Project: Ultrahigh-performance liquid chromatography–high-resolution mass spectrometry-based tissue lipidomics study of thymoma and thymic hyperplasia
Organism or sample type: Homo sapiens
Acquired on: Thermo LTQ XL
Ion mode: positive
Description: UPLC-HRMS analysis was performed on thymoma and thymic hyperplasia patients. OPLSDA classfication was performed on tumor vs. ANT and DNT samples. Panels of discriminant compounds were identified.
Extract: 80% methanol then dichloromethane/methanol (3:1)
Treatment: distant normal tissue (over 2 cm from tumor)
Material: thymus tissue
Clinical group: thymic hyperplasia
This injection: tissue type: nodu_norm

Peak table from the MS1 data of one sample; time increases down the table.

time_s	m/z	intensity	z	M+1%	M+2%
829	813.486	1.1e4	3	122	-
829	813.446	1.0e4	3	223	-
830	814.783	1.4e4	-	-	-
830	200.139	1.2e4	-	-	-
830	813.474	1.1e4	2	62	-
830	813.637	4.4e4	-	-	-
830	813.744	4.1e4	1	53	19
830	814.620	1.7e4	-	-	-
830	813.908	1.1e4	-	-	-
831	814.774	1.7e4	-	-	-
831	813.160	9.9e3	-	-	-
832	731.596	8.1e3	-	-	-
834	787.636	6.9e4	1	52	-
834	791.636	5.6e4	1	26	-
834	200.142	1.7e4	-	-	-
834	813.164	1.1e4	-	-	-
834	628.598	8.3e3	-	-	-
834	819.648	8.0e3	2	117	-
835	788.701	3.9e4	-	-	-
835	198.280	2.2e4	-	-	-
835	826.627	1.0e4	-	-	-
835	800.564	8.4e3	-	-	-
836	196.920	1.7e4	-	-	-
836	200.142	1.4e4	-	-	-
836	790.699	1.4e4	-	-	-
836	813.517	1.0e4	-	-	-
836	413.311	9.5e3	-	-	-
837	857.629	2.5e4	1	61	16
837	628.602	1.9e4	1	52	-
837	946.717	1.8e4	-	-	-
837	668.594	1.8e4	1	48	-
837	594.582	1.6e4	1	32	-
837	817.667	1.0e4	-	-	-
837	384.364	9.1e3	-	-	-
837	800.150	8.2e3	-	-	-
838	809.651	6.6e4	1	38	-
838	787.644	5.9e4	-	-	-
838	691.671	3.1e4	1	53	-
838	825.622	1.5e4	-	-	-
838	892.677	1.1e4	-	-	-
838	871.621	1.1e4	-	-	-
838	787.540	1.1e4	-	-	-
838	787.485	9.0e3	3	112	-
838	787.461	8.1e3	3	108	-
838	384.323	7.8e3	-	-	-
839	787.702	8.4e4	1	44	13
839	787.710	4.4e4	1	46	25
839	787.612	2.8e4	-	-	-
839	787.741	2.6e4	1	52	-
839	787.762	1.6e4	1	53	-
839	787.582	1.5e4	1	69	-
839	649.465	9.8e3	-	-	-
839	809.624	9.7e3	-	-	-
839	787.445	8.3e3	3	152	-
839	788.580	8.0e3	-	-	-
839	1029.951	8.0e3	1	74	-
840	787.753	2.2e4	1	39	-
840	788.755	1.2e4	-	-	-
840	866.661	1.2e4	-	-	-
841	787.624	2.6e4	-	-	-
841	787.779	1.5e4	1	57	-
841	947.720	1.3e4	-	-	-
842	429.417	1.3e4	-	-	-
843	602.586	2.3e4	1	37	-
843	665.655	2.0e4	1	49	-
843	843.676	8.4e3	-	-	-
844	1025.918	8.8e3	1	49	-
844	812.551	8.3e3	-	-	-
845	767.687	3.7e4	1	49	-
845	813.807	1.9e4	1	37	-
845	642.579	1.6e4	1	37	-
845	813.558	1.4e4	-	-	-
845	814.578	1.2e4	-	-	-
845	1003.935	9.7e3	-	-	-
845	813.463	8.1e3	2	51	-
846	814.660	4.9e4	1	24	-
846	814.630	2.0e4	-	-	-
846	825.662	1.0e4	2	108	-
847	813.766	2.9e4	1	55	-
848	813.620	2.4e4	1	47	-
848	814.748	1.3e4	-	-	-
848	851.654	9.1e3	-	-	-
849	813.761	3.5e4	1	46	-
849	813.772	2.0e4	1	80	-
849	813.593	1.6e4	1	54	-
849	813.833	8.4e3	1	79	-
850	200.143	1.5e4	-	-	-
850	924.742	1.3e4	1	60	-
850	429.368	8.4e3	-	-	-
850	790.614	8.0e3	-	-	-
851	813.729	7.0e4	-	-	-
851	814.653	4.5e4	-	-	-
851	384.337	2.2e4	-	-	-
851	758.569	9.9e3	-	-	-
852	896.711	3.9e4	1	65	23
852	868.677	2.2e4	1	50	-
852	841.575	7.9e3	-	-	-
853	843.664	1.9e4	-	-	-
853	732.592	8.4e3	1	63	-
855	810.682	5.5e4	-	-	-
855	814.739	1.5e4	-	-	-
855	788.722	8.6e3	-	-	-
856	800.616	4.3e4	1	45	-
856	842.661	4.0e4	-	-	-
856	902.698	1.6e4	1	77	-
856	813.791	1.0e4	1	56	-
857	680.582	2.3e4	1	46	-
857	787.601	1.7e4	-	-	-
857	200.145	1.3e4	-	-	-
857	338.329	1.2e4	-	-	-
857	744.589	1.1e4	1	70	-
858	738.624	9.2e3	-	-	-
859	784.667	3.7e4	-	-	-
859	592.602	3.0e4	1	37	-
859	198.274	1.9e4	-	-	-
859	824.614	1.6e4	-	-	-
859	814.560	1.2e4	-	-	-
859	706.597	1.1e4	1	43	-
859	826.629	1.0e4	-	-	-
859	776.607	9.9e3	-	-	-
860	429.373	1.4e4	-	-	-
861	844.604	3.0e4	1	44	-
861	675.675	1.9e4	1	46	-
861	815.663	1.1e4	-	-	-
862	818.589	3.7e4	-	-	-
862	815.737	8.5e3	-	-	-
862	813.600	8.4e3	-	-	-
864	384.336	2.6e4	-	-	-
864	429.375	1.1e4	-	-	-
864	384.322	8.9e3	-	-	-
865	790.688	5.7e4	1	23	-
865	876.682	2.7e4	1	47	-
865	872.634	1.8e4	1	57	-
866	792.670	9.1e3	-	-	-
867	384.370	1.0e4	-	-	-
868	850.667	1.2e4	1	53	-
868	338.332	1.1e4	-	-	-
868	801.750	8.1e3	-	-	-
869	384.356	3.3e4	1	30	-
869	813.662	2.2e4	-	-	-
869	429.415	1.4e4	-	-	-
870	823.664	2.5e4	1	39	-
870	198.277	1.7e4	-	-	-
870	766.656	1.6e4	-	-	-
870	840.573	1.2e4	-	-	-
870	833.709	1.1e4	-	-	-
870	752.639	9.0e3	-	-	-
871	871.645	1.5e4	-	-	-
871	572.441	1.2e4	-	-	-
871	834.712	9.7e3	-	-	-
871	868.603	8.6e3	-	-	-
872	801.724	1.9e4	1	50	-
872	819.592	1.8e4	-	-	-
872	616.600	1.5e4	-	-	-
872	909.714	1.1e4	-	-	-
872	200.138	1.1e4	-	-	-
872	906.764	9.0e3	-	-	-
872	522.596	7.9e3	-	-	-
872	599.579	7.9e3	-	-	-
873	656.594	1.1e4	1	38	-
874	904.758	3.4e4	-	-	-
874	816.573	1.1e4	-	-	-
874	604.602	9.5e3	-	-	-
874	829.686	4.5e4	1	27	20
874	776.653	3.2e4	1	52	26
874	679.670	2.2e4	1	43	-
874	694.597	1.2e4	1	46	-
874	423.306	1.0e4	-	-	-
875	904.715	2.7e4	1	64	-
875	801.653	1.6e4	-	-	-
875	429.391	1.4e4	-	-	-
875	445.367	1.1e4	-	-	-
876	666.603	2.4e4	1	34	-
876	338.326	9.7e3	-	-	-
876	384.323	9.5e3	-	-	-
876	767.659	8.1e3	-	-	-
877	834.636	5.8e4	1	47	16
877	668.617	1.8e4	1	29	-
877	812.542	1.4e4	-	-	-
877	780.634	1.4e4	-	-	-
877	661.516	8.0e3	-	-	-
878	681.483	3.3e4	-	-	-
878	785.625	2.1e4	-	-	-
878	645.542	1.4e4	-	-	-
878	200.140	1.2e4	-	-	-
878	765.643	7.8e3	-	-	-
879	1015.973	2.4e4	1	79	28
879	654.614	1.4e4	1	45	-
879	223.149	1.1e4	-	-	-
880	808.620	3.8e4	1	49	7
881	784.622	4.3e4	-	-	-
881	905.762	2.2e4	-	-	-
881	598.576	1.6e4	-	-	-
881	606.592	9.9e3	-	-	-
882	989.957	3.8e4	1	68	31
882	798.681	1.0e4	-	-	-
882	790.579	9.4e3	-	-	-
883	708.511	5.9e4	1	41	-
883	628.600	2.9e4	1	44	-
883	656.581	1.2e4	-	-	-
883	1011.939	1.2e4	1	59	-
884	810.637	6.3e4	1	45	11
884	930.775	3.3e4	1	61	-
884	663.452	1.5e4	-	-	-
884	429.419	1.2e4	-	-	-
884	607.604	8.7e3	-	-	-
885	384.336	2.3e4	-	-	-
885	928.758	2.0e4	-	-	-
885	429.396	1.5e4	-	-	-
885	606.634	1.2e4	-	-	-
885	338.333	9.6e3	-	-	-
885	658.648	8.9e3	-	-	-
886	902.743	2.3e4	1	61	-
888	880.714	3.8e4	1	45	20
888	200.142	1.3e4	-	-	-
888	384.324	9.3e3	-	-	-
889	844.678	4.4e4	1	53	-
889	815.614	2.1e4	1	40	-
889	974.748	1.9e4	1	55	24
889	818.661	1.1e4	1	55	-
889	815.796	1.0e4	1	57	-
890	816.734	2.9e4	1	31	-
890	860.635	8.5e3	-	-	-
890	674.644	8.3e3	-	-	-
891	885.662	4.7e4	1	49	13
891	203.928	1.6e4	-	-	-
891	929.762	1.1e4	-	-	-
891	816.815	9.6e3	-	-	-
891	204.179	8.1e3	-	-	-
891	622.613	4.3e4	1	40	-
891	894.692	2.2e4	1	55	-
891	198.274	1.9e4	-	-	-
891	816.782	1.5e4	-	-	-
891	682.486	9.4e3	-	-	-
891	899.651	8.5e3	1	59	-
892	815.659	4.6e4	1	54	15
892	816.674	2.6e4	-	-	-
892	815.782	2.6e4	1	26	-
892	816.756	1.8e4	-	-	-
892	853.654	1.7e4	1	32	-
892	1053.949	1.6e4	1	75	28
892	338.332	1.2e4	-	-	-
892	828.178	1.1e4	-	-	-
892	953.648	9.6e3	-	-	-
892	1046.792	8.2e3	1	44	-
893	670.611	5.5e4	1	39	-
893	630.617	3.9e4	1	43	-
893	682.597	1.9e4	1	48	-
893	1031.968	1.7e4	1	94	-
893	764.639	1.5e4	-	-	-
893	686.584	1.1e4	1	43	-
893	384.364	1.1e4	-	-	-
894	693.687	7.7e4	1	39	11
894	198.276	1.8e4	-	-	-
894	122.096	1.8e4	-	-	-
894	708.612	1.3e4	1	46	-
894	200.143	1.1e4	-	-	-
894	896.711	1.1e4	-	-	-
895	772.274	8.9e3	-	-	-
896	102.091	8.2e4	-	-	-
896	870.693	3.4e4	1	56	-
896	828.645	1.6e4	-	-	-
896	238.095	1.0e4	-	-	-
896	836.651	9.7e3	1	79	-
897	482.953	1.2e4	2	63	-
897	911.730	1.2e4	1	61	-
898	906.775	4.8e4	1	52	14
898	429.397	1.7e4	-	-	-
899	802.633	5.3e4	1	42	11
899	910.748	1.2e4	1	69	63
900	812.697	1.8e4	-	-	-
900	906.257	1.7e4	1	84	65
901	536.575	1.8e4	1	38	-
901	429.416	1.3e4	-	-	-
901	794.686	9.2e3	-	-	-
901	267.983	8.3e3	-	-	-
901	884.733	8.3e3	1	40	-
902	665.692	1.7e4	1	50	-
902	120.044	1.1e4	-	-	-
903	830.718	7.3e4	1	23	-
904	311.014	8.1e4	-	-	-
904	860.733	1.2e4	-	-	-
905	818.719	2.1e4	1	20	-
906	874.653	5.5e4	1	46	11
906	906.729	1.7e4	1	54	-
906	961.825	9.4e3	-	-	-
907	422.303	5.6e4	-	-	-
907	198.271	1.3e4	-	-	-
908	932.791	3.9e4	1	64	-
909	830.701	6.7e4	1	41	11
909	904.759	4.5e4	1	52	-
909	636.628	1.0e4	1	45	-
910	662.643	1.5e4	1	52	-
910	956.789	9.9e3	-	-	-
911	934.806	2.4e4	1	59	29
911	908.791	1.2e4	1	61	-
911	880.714	3.3e4	1	45	-
911	960.821	1.2e4	-	-	-
912	889.768	3.6e4	-	-	-
912	812.652	3.0e4	1	35	-
913	882.730	2.5e4	1	59	28
913	786.636	1.8e4	1	43	-
913	429.391	1.2e4	-	-	-
913	919.735	1.0e4	-	-	-
913	660.664	8.1e3	-	-	-
914	642.602	2.9e4	-	-	-
914	958.806	1.4e4	1	83	-
915	804.683	1.0e4	-	-	-
915	116.107	7.9e3	-	-	-
916	892.773	8.6e3	1	80	-
917	679.707	5.2e4	1	42	7
917	684.613	1.9e4	1	40	-
917	913.767	1.9e4	-	-	-
917	1018.992	1.1e4	-	-	-
917	1017.989	9.7e3	-	-	-
917	918.799	8.7e3	-	-	-
918	914.780	6.1e4	1	54	-
918	643.606	1.3e4	-	-	-
918	200.142	1.1e4	-	-	-
919	736.644	1.6e4	1	57	-
919	710.628	8.1e3	-	-	-
919	846.692	7.9e3	1	44	-
920	886.748	3.6e4	1	59	-
921	912.764	2.8e4	-	-	-
921	862.748	1.7e4	1	55	-
921	846.291	1.7e4	1	62	-
921	764.675	9.3e3	1	50	-
922	171.149	7.7e4	-	-	-
922	872.709	2.3e4	1	49	20
922	940.795	2.2e4	1	64	-
922	200.146	1.0e4	-	-	-
923	843.731	6.2e4	1	48	12
923	650.644	2.4e4	1	41	-
923	614.571	1.4e4	-	-	-
923	384.325	9.8e3	-	-	-
924	898.725	9.4e3	-	-	-
926	125.107	2.0e4	-	-	-
926	893.719	1.1e4	-	-	-
927	830.662	2.6e4	1	42	16
927	384.337	2.3e4	-	-	-
929	250.956	3.7e4	-	-	-
929	113.107	3.0e4	-	-	-
929	789.681	9.1e3	-	-	-
931	429.394	1.4e4	-	-	-
931	762.659	9.5e3	1	62	-
931	385.359	7.8e3	-	-	-
932	890.781	8.4e4	1	53	4
933	888.765	7.4e4	-	-	-
934	916.797	7.9e4	1	60	-
934	103.122	1.7e4	-	-	-
935	942.811	2.5e4	-	-	-
935	944.827	2.3e4	-	-	-
936	130.159	2.2e4	-	-	-
936	429.419	1.6e4	1	27	-
937	121.120	8.2e3	-	-	-
938	384.364	1.3e4	-	-	-
939	920.310	1.6e4	-	-	-
939	920.768	1.6e4	1	52	-
940	892.739	3.2e4	1	66	-
940	921.311	1.6e4	1	57	-
940	943.814	1.5e4	-	-	-
940	858.729	1.4e4	1	51	-
941	429.383	8.4e3	-	-	-
943	712.644	2.2e4	1	45	-
943	895.735	1.3e4	1	59	-
943	200.143	8.6e3	-	-	-
944	738.659	1.7e4	1	53	-
945	918.812	5.1e4	1	57	-
945	407.332	4.2e4	-	-	-
945	792.707	3.5e4	1	44	14
945	436.342	3.4e4	-	-	-
945	111.091	2.2e4	-	-	-
945	384.338	1.3e4	-	-	-
945	273.254	1.1e4	-	-	-
946	764.676	7.4e4	1	43	6
946	189.102	4.8e4	1	9	-
946	324.217	9.5e3	-	-	-
946	866.721	7.8e3	1	68	-
947	137.046	8.2e3	-	-	-
947	772.627	7.9e3	1	52	-
948	790.692	6.6e4	1	43	-
948	821.661	1.7e4	1	40	15
948	837.635	1.4e4	1	46	-
948	945.830	1.3e4	-	-	-
949	116.143	6.8e4	-	-	-
950	892.796	3.8e4	-	-	-
950	918.753	1.9e4	1	54	-
951	170.066	4.9e4	-	-	-
951	189.097	2.2e4	-	-	-
952	114.091	8.4e3	-	-	-
953	864.764	1.8e4	-	-	-
954	457.436	3.0e4	-	-	-
954	187.126	1.5e4	-	-	-
955	898.775	9.5e3	-	-	-
955	847.678	8.2e3	1	51	-
955	863.651	7.9e3	-	-	-
956	909.752	1.4e4	1	43	-
956	873.694	1.2e4	-	-	-
956	429.361	8.2e3	-	-	-
957	880.718	5.9e4	1	61	22
